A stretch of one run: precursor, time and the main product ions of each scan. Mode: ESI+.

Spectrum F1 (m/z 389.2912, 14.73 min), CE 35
260.208,71%
261.257,5%
302.263,11%
330.252,100%
331.225,8%

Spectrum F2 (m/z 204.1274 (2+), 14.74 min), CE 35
136.301,2%
163.029,16%
172.200,33%
174.634,100%
181.042,4%
274.226,3%
320.229,3%
348.201,10%

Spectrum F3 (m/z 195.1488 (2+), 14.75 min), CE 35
58.170,14%
59.179,14%
60.194,14%
72.113,2%
107.085,69%
108.192,6%
126.227,26%
136.123,2%
138.048,3%
165.363,5%
217.146,5%
224.198,48%
225.219,7%
232.201,14%
233.178,2%
234.201,3%
260.117,6%
302.189,100%
303.291,24%
304.228,5%
316.293,7%
318.260,5%
329.388,5%
330.295,41%
331.179,18%
332.319,8%

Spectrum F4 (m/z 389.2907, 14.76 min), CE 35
260.173,63%
302.272,13%
330.196,100%

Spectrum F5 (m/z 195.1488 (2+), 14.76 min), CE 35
58.191,13%
59.217,13%
60.209,10%
72.248,2%
107.099,59%
108.102,4%
126.151,22%
138.135,4%
165.690,2%
217.284,5%
224.204,49%
225.301,5%
232.213,10%
260.226,4%
302.177,100%
303.216,22%
316.217,6%
318.406,5%
330.237,43%
331.184,11%
332.249,7%

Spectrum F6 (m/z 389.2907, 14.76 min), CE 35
260.224,48%
261.222,4%
302.278,10%
330.238,100%
331.246,8%

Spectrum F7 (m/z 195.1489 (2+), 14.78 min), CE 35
58.239,16%
59.150,12%
60.207,13%
72.247,2%
107.117,64%
108.159,6%
126.224,27%
165.371,8%
217.167,6%
224.195,48%
225.222,6%
232.253,8%
233.247,2%
260.070,4%
302.202,100%
303.273,20%
304.364,4%
316.267,9%
318.325,5%
329.555,7%
330.284,44%
331.204,13%
332.238,4%

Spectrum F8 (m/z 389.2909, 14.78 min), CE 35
260.207,62%
302.220,12%
330.157,100%

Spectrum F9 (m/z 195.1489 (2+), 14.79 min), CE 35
58.189,13%
59.178,13%
60.164,12%
107.094,54%
108.097,4%
126.175,22%
138.123,3%
165.758,2%
217.136,6%
224.172,48%
225.210,5%
232.091,12%
233.234,2%
260.141,5%
302.244,100%
303.195,19%
316.251,8%
318.231,4%
330.221,38%
331.207,15%
332.231,4%

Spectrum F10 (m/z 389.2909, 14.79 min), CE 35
260.207,54%
261.305,4%
302.289,11%
330.224,100%
331.219,8%

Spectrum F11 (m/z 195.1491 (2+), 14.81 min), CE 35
58.171,15%
59.201,14%
60.214,13%
107.061,62%
108.074,5%
126.143,21%
138.120,4%
165.492,5%
217.201,5%
224.248,55%
225.294,7%
232.140,11%
260.161,3%
302.222,100%
303.227,20%
304.218,3%
316.193,9%
318.243,5%
329.181,4%
330.229,36%
331.207,13%
332.179,7%

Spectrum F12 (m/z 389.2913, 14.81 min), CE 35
260.234,65%
302.230,13%
330.204,100%

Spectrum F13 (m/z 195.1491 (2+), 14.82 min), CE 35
58.163,16%
59.177,12%
60.249,12%
72.227,3%
107.088,63%
108.101,3%
126.211,24%
136.076,2%
138.143,2%
165.764,4%
217.249,6%
224.190,47%
225.288,6%
232.230,13%
233.259,3%
234.326,2%
260.204,5%
302.217,100%
303.256,18%
316.258,8%
318.221,5%
330.212,44%
331.202,14%
332.290,6%

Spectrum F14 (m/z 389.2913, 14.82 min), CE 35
260.180,62%
261.254,8%
302.288,12%
330.235,100%
331.251,15%

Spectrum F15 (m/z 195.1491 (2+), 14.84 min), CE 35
58.191,13%
59.170,13%
60.185,10%
107.071,53%
108.133,3%
126.216,20%
165.425,3%
217.234,5%
224.250,47%
225.330,3%
232.187,14%
260.098,2%
302.191,100%
303.220,11%
316.293,8%
318.376,4%
330.207,45%
331.240,8%
332.281,5%

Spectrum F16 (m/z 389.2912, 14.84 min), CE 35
260.157,62%
302.269,13%
330.233,100%

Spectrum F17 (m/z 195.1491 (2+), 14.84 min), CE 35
58.179,15%
59.171,13%
60.191,10%
72.200,2%
107.113,58%
108.074,4%
126.136,19%
137.881,3%
165.775,4%
217.182,4%
224.203,50%
225.145,7%
232.235,13%
234.176,2%
260.221,5%
302.234,100%
303.226,20%
316.245,7%
318.386,6%
330.297,36%
331.216,14%
332.251,4%

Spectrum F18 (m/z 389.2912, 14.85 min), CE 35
260.203,64%
261.225,8%
302.266,13%
330.270,100%
331.234,15%

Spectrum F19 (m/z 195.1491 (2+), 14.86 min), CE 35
58.174,15%
59.162,14%
60.246,9%
72.142,2%
107.088,64%
108.155,4%
126.212,23%
136.184,3%
165.536,4%
217.081,4%
224.218,53%
225.263,10%
232.222,14%
234.125,2%
260.287,4%
302.213,100%
303.314,21%
304.246,4%
316.247,9%
318.203,7%
329.274,3%
330.286,38%
331.232,16%
332.236,7%
333.394,2%

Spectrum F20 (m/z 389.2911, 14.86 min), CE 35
260.154,67%
302.273,14%
330.214,100%

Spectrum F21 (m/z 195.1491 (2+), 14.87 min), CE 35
58.182,14%
59.177,12%
60.163,9%
107.089,57%
108.204,4%
126.165,19%
165.695,2%
217.159,5%
224.214,46%
225.295,6%
232.073,10%
260.280,3%
302.227,100%
303.279,20%
316.271,8%
318.215,5%
330.254,46%
331.250,12%
332.284,4%

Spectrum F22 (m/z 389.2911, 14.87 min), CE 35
260.206,58%
261.234,5%
302.292,12%
330.235,100%
331.197,11%

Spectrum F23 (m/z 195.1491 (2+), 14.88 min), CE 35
58.209,14%
59.192,13%
60.209,11%
107.121,62%
108.155,8%
126.138,25%
165.788,2%
217.255,4%
224.155,46%
225.236,7%
232.216,16%
233.363,3%
234.219,2%
260.302,4%
302.189,100%
303.260,17%
304.231,4%
316.330,9%
318.392,4%
330.257,38%
331.224,13%
332.320,5%

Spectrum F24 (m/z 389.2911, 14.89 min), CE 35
260.139,61%
302.364,13%
330.198,100%

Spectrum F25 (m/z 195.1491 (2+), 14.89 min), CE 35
58.261,14%
59.172,12%
60.156,13%
107.116,65%
108.107,5%
126.158,23%
127.173,2%
136.138,2%
138.230,3%
165.758,3%
217.069,6%
224.181,56%
225.330,6%
232.144,13%
234.219,2%
260.291,3%
302.197,100%
303.242,18%
316.326,7%
317.332,2%
318.262,5%
330.231,43%
331.227,18%
332.260,7%

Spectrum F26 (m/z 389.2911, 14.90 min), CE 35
260.193,65%
261.219,12%
302.271,13%
303.292,3%
330.228,100%
331.213,24%

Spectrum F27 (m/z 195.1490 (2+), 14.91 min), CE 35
58.136,16%
59.180,17%
60.188,13%
89.111,3%
107.073,58%
108.176,4%
126.138,24%
135.948,3%
138.127,4%
165.670,5%
217.115,5%
224.184,50%
225.170,5%
232.188,9%
233.220,2%
234.194,2%
260.071,5%
302.212,100%
303.298,16%
304.326,3%
316.244,7%
318.327,7%
330.222,32%
331.188,13%
332.284,9%
333.329,2%

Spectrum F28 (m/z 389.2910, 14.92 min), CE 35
260.155,62%
302.261,13%
330.233,100%

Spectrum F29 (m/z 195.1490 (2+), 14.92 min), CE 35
58.163,16%
59.168,13%
60.183,13%
89.159,3%
107.119,59%
108.181,4%
126.190,22%
133.191,2%
136.234,2%
138.131,3%
217.190,5%
218.269,2%
224.240,47%
225.221,9%
232.249,14%
260.325,3%
302.225,100%
303.290,18%
304.178,2%
316.233,8%
317.509,2%
318.229,4%
330.199,41%
331.210,12%
332.264,5%

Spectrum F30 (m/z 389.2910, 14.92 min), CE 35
260.236,57%
261.237,5%
302.251,12%
330.206,100%
331.243,10%

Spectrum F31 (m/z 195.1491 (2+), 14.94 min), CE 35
58.139,15%
59.183,13%
60.201,12%
72.240,3%
89.151,6%
107.084,65%
108.205,6%
126.190,22%
133.164,6%
136.130,2%
138.175,4%
177.032,3%
217.136,4%
224.215,49%
225.185,7%
232.144,12%
234.286,2%
260.266,4%
302.215,100%
303.238,21%
304.323,4%
316.266,7%
317.253,2%
318.248,6%
330.214,39%
331.186,15%
332.269,6%

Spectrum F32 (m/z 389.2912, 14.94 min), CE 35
260.170,63%
302.265,13%
330.203,100%

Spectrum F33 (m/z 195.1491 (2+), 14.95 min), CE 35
58.190,14%
59.180,12%
60.183,11%
72.099,2%
89.189,5%
107.104,58%
108.091,6%
126.195,22%
133.142,7%
138.134,4%
165.641,3%
177.063,2%
217.290,4%
224.191,49%
225.302,6%
232.088,10%
233.284,2%
234.272,2%
260.313,4%
302.159,100%
303.331,18%
316.260,7%
318.227,5%
330.262,38%
331.226,13%
332.275,5%

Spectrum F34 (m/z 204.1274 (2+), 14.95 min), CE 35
163.041,8%
172.182,100%
174.649,11%
348.223,4%

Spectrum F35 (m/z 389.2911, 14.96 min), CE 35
260.182,64%
261.146,8%
302.275,14%
330.201,100%
331.241,14%

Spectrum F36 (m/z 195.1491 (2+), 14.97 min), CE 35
58.184,11%
59.149,11%
60.248,10%
72.098,2%
89.176,12%
107.093,59%
108.160,2%
126.201,22%
133.152,13%
138.114,8%
151.243,3%
165.367,3%
177.060,7%
217.119,5%
224.203,51%
225.297,3%
232.232,12%
260.201,5%
302.209,100%
303.181,9%
316.194,8%
318.342,6%
329.639,3%
330.276,41%
331.264,7%
332.323,4%

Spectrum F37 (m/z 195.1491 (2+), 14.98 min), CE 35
58.146,14%
59.238,12%
60.225,11%
89.127,18%
107.111,57%
108.067,5%
126.172,24%
133.147,19%
136.180,3%
138.188,8%
151.099,6%
177.052,13%
217.207,5%
224.178,49%
225.268,5%
232.144,12%
233.172,2%
260.181,4%
302.247,100%
303.194,20%
304.384,2%
316.295,9%
318.222,8%
330.217,40%
331.311,13%
332.217,5%

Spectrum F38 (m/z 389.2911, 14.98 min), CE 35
260.229,67%
261.181,10%
302.267,13%
330.217,100%
331.222,24%

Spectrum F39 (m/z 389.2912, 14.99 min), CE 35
260.189,65%
261.194,8%
302.246,15%
303.362,2%
330.271,100%
331.225,15%

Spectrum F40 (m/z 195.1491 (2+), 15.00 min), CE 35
58.176,14%
59.202,14%
60.201,11%
89.095,32%
107.113,61%
126.150,20%
133.195,36%
138.104,16%
151.236,8%
165.413,2%
177.064,16%
217.218,5%
224.193,52%
232.254,10%
234.324,2%
260.247,5%
302.221,100%
303.323,8%
316.266,8%
318.295,5%
330.277,45%
331.263,8%
332.247,5%

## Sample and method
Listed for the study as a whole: Physcomitrium patens, blank sample
Instrument: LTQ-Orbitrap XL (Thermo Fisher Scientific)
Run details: treatment: 18O treatment; tissue: gametophore; organism: Physcomitrium patens; strain: Gransden
Study: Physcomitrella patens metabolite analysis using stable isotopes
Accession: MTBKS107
